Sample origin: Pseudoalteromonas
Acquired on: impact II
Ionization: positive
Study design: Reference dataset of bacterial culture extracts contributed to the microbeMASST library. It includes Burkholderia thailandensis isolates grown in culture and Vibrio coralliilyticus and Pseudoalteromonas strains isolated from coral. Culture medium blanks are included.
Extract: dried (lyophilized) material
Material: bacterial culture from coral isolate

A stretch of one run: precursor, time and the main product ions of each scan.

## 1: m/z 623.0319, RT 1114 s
ms2 <- data.frame(MZ = c(623.0314, 540.0070, 393.9701, 477.9883, 558.0179, 331.9541, 413.9769, 455.9871, 475.9923, 351.9603, 415.9723, 289.9438, 290.9276, 269.9359, 125.9913, 353.9565, 395.9665, 311.9475, 373.9661, 541.0114, 457.9845, 287.9474, 329.9567, 291.9380, 292.9234, 352.9434, 333.9479, 245.9356, 248.9804, 186.9626, 349.9649, 247.9326, 371.9677, 204.9723, 274.9318, 227.9266),
  intensity = c(100, 73, 40, 36, 28, 28, 27, 26, 26, 18, 17, 16, 13, 11, 10, 9, 9, 9, 8, 8, 8, 8, 7, 7, 7, 6, 6, 5, 5, 5, 5, 5, 5, 5, 4, 4))

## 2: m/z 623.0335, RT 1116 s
ms2 <- data.frame(MZ = c(623.0319, 540.0066, 477.9907, 393.9713, 475.9941, 331.9543, 413.9784, 455.9872, 558.0180, 415.9748, 351.9592, 125.9916, 289.9428, 457.9829, 269.9378, 353.9559, 541.0122, 333.9508, 290.9271, 373.9661, 309.9523, 329.9610, 311.9476, 349.9679, 274.9331),
  intensity = c(100, 83, 50, 50, 36, 27, 26, 26, 25, 22, 19, 15, 13, 12, 11, 11, 10, 9, 9, 9, 9, 9, 9, 8, 7))

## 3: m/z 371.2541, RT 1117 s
ms2 <- data.frame(MZ = c(266.1282, 323.1994, 308.1757, 300.2425, 267.1330, 300.7437, 324.2022, 324.1517, 299.7454, 309.1806, 219.1879, 252.1125, 220.1704, 94.0648, 307.2369),
  intensity = c(100, 42, 35, 28, 26, 11, 11, 10, 7, 6, 4, 4, 4, 4, 3))

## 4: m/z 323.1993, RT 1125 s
ms2 <- data.frame(MZ = c(323.1987, 252.1133, 253.1174, 162.0778),
  intensity = c(100, 19, 6, 4))

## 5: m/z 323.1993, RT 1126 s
ms2 <- data.frame(MZ = c(323.1988, 252.1130, 94.0649, 162.0779, 253.1187),
  intensity = c(100, 17, 6, 5, 4))

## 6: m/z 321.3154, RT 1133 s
ms2 <- data.frame(MZ = c(321.3149, 81.0700, 97.1016, 95.0851, 303.3046, 83.0853, 252.1132, 93.0702, 123.1167, 121.1011, 109.1006, 120.0797, 69.0708, 135.1161, 111.1164),
  intensity = c(100, 15, 15, 13, 11, 11, 9, 8, 8, 8, 8, 8, 7, 6, 5))

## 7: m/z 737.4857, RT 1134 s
ms2 <- data.frame(MZ = c(737.4840, 427.2352, 347.2684, 501.2719, 428.2387, 562.4916, 445.2458, 563.4926, 220.1694, 409.2255, 125.0000, 348.2718, 311.2582, 502.2748, 483.2609, 276.1949, 344.2585, 329.2574, 83.0857, 95.0853, 289.2164, 258.2205, 208.0727, 81.0693, 446.2509),
  intensity = c(100, 85, 31, 18, 17, 17, 16, 9, 8, 8, 7, 6, 5, 5, 4, 4, 4, 3, 3, 3, 3, 3, 3, 3, 3))

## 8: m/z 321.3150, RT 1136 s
ms2 <- data.frame(MZ = c(321.3144, 95.0859, 81.0695, 303.3043, 97.1009, 83.0855, 109.1008, 93.0697, 69.0696, 252.1113, 120.0808, 111.1163, 79.0537, 135.1157, 123.1161),
  intensity = c(100, 16, 14, 11, 11, 9, 9, 7, 7, 7, 6, 6, 5, 5, 5))

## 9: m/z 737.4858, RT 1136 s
ms2 <- data.frame(MZ = c(737.4843, 427.2346, 347.2688, 501.2717, 428.2393, 562.4896, 445.2458, 563.4937, 125.0000, 220.1683, 409.2237, 348.2711, 311.2580, 502.2756, 446.2464, 289.2159, 483.2616, 208.0731, 276.1943, 329.2572, 95.0855),
  intensity = c(100, 82, 30, 20, 17, 14, 14, 8, 7, 6, 6, 6, 5, 5, 4, 4, 4, 3, 3, 3, 3))

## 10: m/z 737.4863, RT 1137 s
ms2 <- data.frame(MZ = c(737.4858, 427.2358, 347.2696, 501.2733, 428.2383, 445.2468, 562.4909, 563.4946, 220.1696, 409.2253, 348.2726, 502.2766, 124.9999, 311.2583, 483.2621, 289.2165, 329.2588, 208.0741, 276.1949, 304.2263, 95.0851, 561.4885, 446.2509, 258.2218),
  intensity = c(100, 83, 28, 23, 17, 15, 14, 8, 6, 6, 6, 6, 6, 5, 4, 4, 4, 3, 3, 3, 3, 3, 3, 3))

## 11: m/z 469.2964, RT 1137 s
ms2 <- data.frame(MZ = c(322.1916, 469.2958, 308.1761, 323.1946, 251.1045, 252.1146, 160.1123),
  intensity = c(100, 84, 19, 16, 15, 7, 5))

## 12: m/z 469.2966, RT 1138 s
ms2 <- data.frame(MZ = c(322.1916, 469.2961, 323.1945, 251.1050, 308.1763, 160.1124, 252.1094, 320.1758, 294.1986, 171.0546),
  intensity = c(100, 68, 19, 14, 13, 6, 5, 5, 3, 3))

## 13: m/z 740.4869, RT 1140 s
ms2 <- data.frame(MZ = c(738.4880, 427.2360, 737.4847, 740.4881, 289.2162, 428.2390, 347.2690, 599.4672, 345.2419, 501.2737, 348.2726, 445.2468, 124.9996, 220.1696, 600.4716, 502.2747, 429.2400, 344.2598, 409.2251, 311.2590, 290.2185, 446.2501, 280.2634, 329.2593, 276.1957, 261.2219, 346.2464, 410.2286, 165.1266, 258.2227, 95.0853, 483.2625, 135.1164, 121.1006, 191.1431, 208.0732),
  intensity = c(100, 82, 79, 57, 44, 42, 36, 29, 20, 18, 16, 14, 13, 11, 10, 10, 10, 9, 8, 8, 8, 7, 6, 6, 5, 5, 5, 5, 5, 4, 4, 4, 4, 4, 4, 4))

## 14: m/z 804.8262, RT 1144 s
ms2 <- data.frame(MZ = c(197.0808, 198.0840, 187.1079, 336.2054, 86.0962),
  intensity = c(100, 17, 15, 9, 6))

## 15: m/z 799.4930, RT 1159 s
ms2 <- data.frame(MZ = c(187.1075, 86.0966, 799.4951, 197.0806, 637.8744, 188.1113, 779.4686, 300.1929, 751.9595),
  intensity = c(100, 35, 33, 9, 8, 7, 7, 6, 6))

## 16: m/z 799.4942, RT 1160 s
ms2 <- data.frame(MZ = c(187.1076, 799.4943, 86.0965, 188.1108, 779.4700, 750.9598, 439.7373, 612.3706, 355.2352, 751.4630, 694.4182, 426.2710, 70.0648, 637.8743, 72.0804, 284.1975, 779.9691, 545.8143, 134.0963, 541.3374, 602.3556, 197.0814, 638.3780),
  intensity = c(100, 27, 24, 9, 7, 7, 5, 5, 5, 5, 5, 5, 4, 4, 4, 4, 4, 4, 4, 4, 4, 4, 4))

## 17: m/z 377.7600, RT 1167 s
ms2 <- data.frame(MZ = c(307.2505, 307.7521, 321.2538, 233.2010, 220.1699, 94.0651, 280.2631, 303.2433, 308.2537, 238.1807, 322.2577, 219.1853, 276.1975, 95.0853, 81.0702, 83.0854, 234.2047),
  intensity = c(100, 36, 31, 26, 12, 12, 9, 9, 8, 7, 6, 6, 5, 4, 4, 4, 4))

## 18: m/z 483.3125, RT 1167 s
ms2 <- data.frame(MZ = c(483.3118, 322.1922, 336.2062, 323.1958, 251.1064, 337.2112, 252.1134, 481.2981, 95.0861),
  intensity = c(100, 92, 45, 18, 16, 9, 9, 8, 5))

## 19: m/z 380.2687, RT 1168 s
ms2 <- data.frame(MZ = c(307.7517, 380.2690, 252.1128, 308.2538, 321.2533, 233.2016, 307.2507, 322.2572, 94.0654, 253.1197, 220.1688, 234.2052, 378.2838, 377.2780, 303.2439, 365.2457, 238.1797, 95.0698, 280.2639, 304.2472, 82.0648),
  intensity = c(100, 43, 37, 28, 19, 19, 18, 17, 16, 14, 12, 11, 10, 7, 7, 7, 6, 6, 6, 6, 5))

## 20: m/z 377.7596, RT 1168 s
ms2 <- data.frame(MZ = c(307.2499, 307.7520, 321.2534, 233.2008, 220.1695, 94.0650, 303.2435, 280.2636, 238.1796, 308.2535, 219.1848, 322.2557, 276.1958, 81.0697, 234.2054, 95.0858, 83.0852, 69.0699, 97.1006, 93.0695),
  intensity = c(100, 40, 33, 31, 15, 11, 10, 10, 8, 8, 6, 6, 6, 5, 5, 5, 4, 4, 3, 3))

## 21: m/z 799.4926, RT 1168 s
ms2 <- data.frame(MZ = c(187.1073, 799.4923, 86.0963, 188.1106, 300.1916, 439.7384, 426.2707, 750.9578, 612.3706, 355.2345, 541.3348, 545.8160, 470.2979, 751.4611, 284.1977, 637.8746, 694.4178, 70.0652, 779.9703, 72.0809, 242.1491, 371.2279, 313.1865, 546.3162, 602.3565, 496.2800, 779.4706, 134.0964, 440.2395, 638.3745),
  intensity = c(100, 25, 23, 9, 8, 8, 7, 7, 6, 6, 6, 6, 6, 6, 5, 5, 4, 4, 4, 4, 4, 4, 4, 4, 4, 4, 4, 3, 3, 3))

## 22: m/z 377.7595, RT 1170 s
ms2 <- data.frame(MZ = c(307.2501, 307.7517, 321.2537, 233.2011, 220.1700, 94.0648, 308.2538, 280.2635, 303.2427, 238.1794, 322.2565, 219.1856, 81.0702, 276.1961, 95.0858, 234.2056, 93.0695),
  intensity = c(100, 41, 28, 20, 11, 9, 9, 8, 7, 7, 5, 5, 4, 4, 4, 4, 3))

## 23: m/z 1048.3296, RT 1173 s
ms2 <- data.frame(MZ = c(197.0809, 575.5035, 187.1075, 576.5076, 198.0843, 928.5740, 729.5809, 195.0024, 963.5907),
  intensity = c(100, 28, 16, 10, 10, 4, 4, 3, 3))

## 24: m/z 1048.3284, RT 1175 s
ms2 <- data.frame(MZ = c(197.0806, 575.5036, 187.1078, 198.0836, 576.5052, 729.5800),
  intensity = c(100, 18, 11, 9, 7, 4))

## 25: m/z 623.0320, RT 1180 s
ms2 <- data.frame(MZ = c(623.0313, 540.0065, 477.9889, 393.9705, 475.9937, 558.0168, 415.9737, 331.9518, 413.9780, 455.9861, 289.9429, 351.9620, 290.9279, 125.9905, 274.9333, 269.9360, 329.9580, 395.9656, 291.9387, 333.9489, 287.9478),
  intensity = c(100, 73, 40, 39, 27, 25, 22, 21, 19, 19, 17, 11, 10, 10, 10, 9, 8, 8, 7, 7, 7))

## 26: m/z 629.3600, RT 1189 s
ms2 <- data.frame(MZ = c(308.1756, 310.1913, 322.1911, 320.1760, 629.3599, 309.1795, 311.1950, 296.1758, 311.2572, 323.1964, 321.1795, 334.1919, 220.1694, 324.2078),
  intensity = c(100, 98, 46, 39, 30, 19, 16, 11, 8, 8, 7, 4, 4, 3))

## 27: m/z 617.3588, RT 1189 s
ms2 <- data.frame(MZ = c(310.1916, 296.1758, 308.1759, 322.1915, 617.3585, 311.1948, 297.1789, 323.1947, 309.1807, 271.1729, 251.1041, 95.0851, 273.1880, 597.4556),
  intensity = c(100, 100, 35, 35, 21, 20, 18, 6, 6, 5, 4, 4, 4, 4))

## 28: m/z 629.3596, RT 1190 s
ms2 <- data.frame(MZ = c(310.1910, 308.1756, 322.1909, 320.1756, 629.3588, 309.1792, 311.1935, 321.1787, 296.1762, 311.2596, 323.1953, 334.1919, 220.1694),
  intensity = c(100, 98, 43, 40, 28, 18, 16, 8, 8, 7, 7, 4, 3))

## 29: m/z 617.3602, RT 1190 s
ms2 <- data.frame(MZ = c(296.1758, 310.1914, 308.1764, 322.1909, 617.3586, 297.1795, 311.1945, 323.1947, 309.1798, 251.1042, 271.1721, 95.0853, 597.4562),
  intensity = c(100, 96, 32, 32, 21, 18, 17, 7, 6, 5, 4, 3, 3))

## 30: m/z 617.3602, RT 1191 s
ms2 <- data.frame(MZ = c(296.1756, 310.1913, 308.1761, 322.1915, 617.3588, 297.1789, 311.1942, 309.1788, 323.1949, 271.1724, 597.4529, 251.1046),
  intensity = c(100, 98, 36, 33, 21, 17, 16, 7, 6, 5, 4, 4))

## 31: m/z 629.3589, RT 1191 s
ms2 <- data.frame(MZ = c(310.1911, 308.1757, 322.1910, 320.1759, 629.3594, 309.1790, 311.1946, 321.1798, 296.1763, 311.2580, 323.1960, 321.2524),
  intensity = c(100, 89, 41, 34, 28, 17, 16, 9, 7, 6, 6, 3))

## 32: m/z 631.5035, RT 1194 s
ms2 <- data.frame(MZ = c(310.1904, 308.1749, 631.5028, 322.1908, 320.1758, 311.1942, 309.1783, 629.3587, 311.2584, 323.1935, 296.1750, 220.1690, 321.1793, 324.2056, 321.2523, 377.2780),
  intensity = c(100, 54, 53, 35, 22, 21, 13, 12, 8, 7, 7, 7, 6, 5, 4, 4))

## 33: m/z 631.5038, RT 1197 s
ms2 <- data.frame(MZ = c(310.1911, 308.1750, 631.5040, 322.1909, 311.1940, 320.1760, 309.1789, 629.3583, 296.1751, 323.1961, 220.1696, 324.2053, 311.2571, 321.1784),
  intensity = c(100, 41, 40, 39, 20, 13, 9, 9, 8, 7, 6, 5, 5, 4))

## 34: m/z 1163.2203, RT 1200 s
ms2 <- data.frame(MZ = c(1163.2191, 964.0923, 1105.6901, 928.5721, 928.0727, 963.5906, 892.5543, 1013.1233, 964.5916, 1013.6246, 1105.1870, 929.0778, 893.0587, 1049.1483, 1106.1875, 836.5133, 893.5574, 1014.1275, 1048.6404, 836.0110, 837.0141, 779.4678, 779.9694),
  intensity = c(100, 18, 17, 16, 15, 14, 13, 13, 12, 11, 10, 10, 9, 9, 8, 7, 6, 6, 6, 6, 5, 5, 4))

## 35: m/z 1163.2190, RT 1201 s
ms2 <- data.frame(MZ = c(1163.2183, 928.0724, 964.0933, 963.5942, 1013.6282, 928.5724, 1105.1833, 1105.6840, 893.0598, 1014.1292, 1013.1237, 1106.1871, 964.5951, 929.0743, 836.5155, 892.5559, 893.5547, 1049.1453, 1048.6448, 836.0111, 1106.6904, 1049.6439, 779.4717, 779.9673, 355.2350, 426.2742),
  intensity = c(100, 14, 13, 13, 13, 13, 12, 10, 9, 8, 8, 8, 8, 8, 6, 6, 6, 5, 5, 5, 5, 5, 4, 4, 3, 3))

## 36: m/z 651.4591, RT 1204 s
ms2 <- data.frame(MZ = c(651.4610, 341.2115, 508.4445, 397.2378, 322.1913, 342.2157, 311.2576, 587.4655),
  intensity = c(100, 29, 10, 6, 5, 4, 4, 4))

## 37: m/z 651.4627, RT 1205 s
ms2 <- data.frame(MZ = c(651.4617, 341.2120, 508.4412, 397.2383, 322.1900, 342.2133, 311.2589),
  intensity = c(100, 32, 10, 8, 6, 6, 5))

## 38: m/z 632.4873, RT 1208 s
ms2 <- data.frame(MZ = c(220.1689, 632.4868, 310.1909, 221.1727, 322.1907, 311.2568, 311.1940, 614.4759, 304.2263, 301.2189, 302.2216, 612.4714, 312.2606, 94.0651, 85.0646),
  intensity = c(100, 34, 26, 13, 9, 7, 7, 6, 6, 5, 4, 4, 3, 3, 3))

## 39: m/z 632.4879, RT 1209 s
ms2 <- data.frame(MZ = c(220.1691, 310.1908, 632.4863, 322.1911, 311.1942, 221.1726, 323.1944, 311.2581, 296.1756, 304.2268, 324.2062, 614.4756, 301.2193, 94.0651, 302.2223, 612.4723, 495.4391, 308.1757),
  intensity = c(100, 89, 33, 30, 21, 12, 7, 7, 6, 6, 5, 5, 4, 4, 4, 3, 3, 3))

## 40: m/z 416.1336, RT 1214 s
ms2 <- data.frame(MZ = c(266.1280, 416.1328, 322.1909, 337.2146, 267.1330, 336.2070, 252.1122, 338.2169, 250.0940, 251.1050),
  intensity = c(100, 46, 27, 22, 17, 11, 8, 5, 4, 4))
